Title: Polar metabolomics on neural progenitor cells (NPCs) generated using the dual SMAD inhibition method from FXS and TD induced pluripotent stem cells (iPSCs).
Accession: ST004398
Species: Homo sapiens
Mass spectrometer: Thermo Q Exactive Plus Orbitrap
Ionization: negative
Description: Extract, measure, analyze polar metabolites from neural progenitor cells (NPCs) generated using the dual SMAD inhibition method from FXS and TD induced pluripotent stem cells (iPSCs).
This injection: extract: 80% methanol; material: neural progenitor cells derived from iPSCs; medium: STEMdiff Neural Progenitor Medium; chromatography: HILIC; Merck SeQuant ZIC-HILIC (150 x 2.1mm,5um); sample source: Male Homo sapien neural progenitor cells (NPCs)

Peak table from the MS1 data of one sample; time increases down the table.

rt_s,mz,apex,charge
299,256.084,1.9e5,-
299,201.041,1.7e5,-
299,174.030,1.7e5,-
299,163.050,1.7e5,-
299,175.098,1.5e5,-
299,112.003,1.4e5,-
299,192.052,1.4e5,-
299,148.014,1.3e5,-
301,84.019,3.9e5,-
301,129.029,1.9e5,-
301,108.027,1.5e5,-
301,112.998,1.4e5,-
302,116.034,8.8e5,-
302,91.039,3.5e5,-
303,172.957,1.1e6,-
305,216.088,1.3e6,-
305,161.046,1.3e6,-
305,134.071,1.3e6,-
305,161.082,1.2e6,-
305,184.062,1.2e6,-
305,210.078,1.2e6,-
305,150.030,1.2e6,-
305,225.089,1.2e6,1
305,119.024,1.2e6,-
305,158.046,1.1e6,-
305,201.077,1.0e6,-
305,228.089,1.0e6,-
305,214.073,9.8e5,-
305,135.030,9.6e5,-
305,117.019,9.5e5,-
305,183.067,9.1e5,-
305,174.077,9.1e5,-
305,188.057,8.8e5,-
305,200.093,8.6e5,-
305,178.061,8.5e5,-
305,139.050,8.4e5,-
305,119.060,8.4e5,-
305,147.030,8.3e5,-
305,200.057,8.2e5,-
305,196.062,8.2e5,-
305,174.066,8.1e5,-
305,159.030,8.0e5,-
305,205.072,7.9e5,-
305,191.093,7.8e5,-
305,211.073,7.6e5,-
305,156.056,7.5e5,-
305,155.035,7.3e5,-
305,151.050,7.1e5,-
305,230.104,6.9e5,-
305,204.088,6.8e5,-
305,199.062,6.3e5,-
305,203.057,6.2e5,-
305,177.041,6.1e5,-
305,185.046,6.1e5,-
305,142.040,5.7e5,-
305,199.073,5.6e5,-
305,169.051,5.6e5,-
305,229.084,5.3e5,-
305,176.057,5.2e5,-
305,232.084,5.0e5,-
305,143.035,5.0e5,-
305,242.105,4.8e5,-
305,217.073,4.7e5,-
305,223.073,4.6e5,-
305,182.046,4.5e5,-
305,189.041,4.4e5,-
305,201.089,4.4e5,-
305,115.029,4.4e5,-
305,219.088,4.1e5,-
305,213.078,4.0e5,-
305,149.035,4.0e5,-
305,172.070,4.0e5,-
305,172.051,3.9e5,-
305,244.084,3.8e5,-
305,106.044,3.8e5,-
305,215.093,3.7e5,-
305,212.057,3.7e5,-
305,106.043,3.6e5,-
305,246.100,3.5e5,-
305,267.100,3.5e5,-
305,197.057,3.4e5,-
305,269.116,3.3e5,-
305,152.082,3.2e5,-
305,155.045,3.1e5,-
305,197.082,3.1e5,-
305,106.036,3.1e5,-
305,187.098,3.1e5,-
305,227.068,3.0e5,-
305,220.084,2.8e5,-
305,215.057,2.8e5,-
305,268.096,2.8e5,-
305,271.095,2.8e5,-
305,124.014,2.8e5,-
305,222.078,2.7e5,-
305,215.068,2.7e5,-
305,190.081,2.6e5,-
305,192.088,2.5e5,-
305,179.093,2.4e5,-
305,221.068,2.4e5,-
305,238.085,2.3e5,-
305,312.122,2.3e5,-
305,242.068,2.2e5,-
305,168.077,2.2e5,-
305,214.109,2.1e5,-
305,170.071,2.1e5,-
305,233.068,2.0e5,-
305,188.082,1.9e5,-
305,244.120,1.9e5,-
305,262.095,1.7e5,-
305,174.086,1.7e5,-
305,228.052,1.7e5,-
305,151.025,1.6e5,-
305,248.115,1.6e5,-
305,225.078,1.6e5,-
305,163.025,1.6e5,-
305,289.106,1.5e5,-
305,233.104,1.4e5,-
305,260.115,1.4e5,-
305,265.095,1.4e5,-
305,209.067,1.3e5,-
305,290.116,1.3e5,-
305,242.080,1.3e5,-
306,94.028,5.6e5,-
306,122.071,5.2e5,-
306,123.030,4.2e5,-
306,100.998,3.5e5,-
306,164.057,3.0e5,-
306,258.079,2.4e5,1
306,103.029,2.0e5,-
308,71.012,3.2e5,-
308,139.061,2.5e5,-
308,140.967,2.2e5,-
308,298.914,2.1e5,-
308,96.968,2.0e5,-
308,366.964,1.6e5,1
308,232.924,1.4e5,-
309,89.015,6.3e5,-
309,89.050,5.3e5,-
309,115.020,4.0e5,-
309,192.997,4.0e5,-
309,162.959,3.0e5,-
309,199.037,2.9e5,-
309,287.990,2.9e5,-
309,122.966,2.0e5,-
309,221.012,1.4e5,-
311,74.023,1.2e6,-
311,140.045,6.8e5,-
311,176.046,6.1e5,-
311,89.013,6.1e5,-
311,112.039,4.7e5,-
311,89.017,4.0e5,-
311,119.035,3.3e5,-
311,190.061,3.2e5,-
311,160.070,3.2e5,-
311,207.088,2.9e5,-
311,182.056,2.9e5,-
311,144.019,2.9e5,-
311,174.041,2.7e5,-
311,216.052,2.3e5,-
311,123.038,2.3e5,-
311,119.043,2.2e5,-
311,154.025,2.1e5,-
311,127.014,2.1e5,-
311,169.061,2.0e5,-
311,176.093,1.9e5,-
311,171.030,1.8e5,-
311,167.045,1.8e5,-
311,126.066,1.7e5,-
311,80.010,1.7e5,-
311,270.976,9.5e5,-
312,288.986,9.5e5,-
312,166.061,8.2e5,-
312,117.019,8.0e5,-
312,135.066,7.4e5,-
312,115.014,5.1e5,-
312,89.030,4.5e5,-
312,89.032,4.4e5,-
312,89.018,4.3e5,-
312,94.040,3.9e5,-
312,226.084,3.6e5,-
312,168.040,3.3e5,-
312,136.014,3.2e5,-
312,269.979,3.2e5,-
312,72.992,3.1e5,-
312,141.029,3.0e5,-
312,251.071,2.5e5,-
312,84.044,2.5e5,-
312,102.055,2.5e5,-
312,245.079,2.4e5,-
312,85.003,2.3e5,-
312,89.432,2.2e5,-
312,231.088,2.0e5,-
312,176.065,2.0e5,-
312,112.003,2.0e5,-
312,192.088,2.0e5,-
312,124.039,1.8e5,-
312,147.075,1.8e5,-
312,209.067,1.7e5,-
312,148.014,1.6e5,-
312,101.034,1.6e5,-
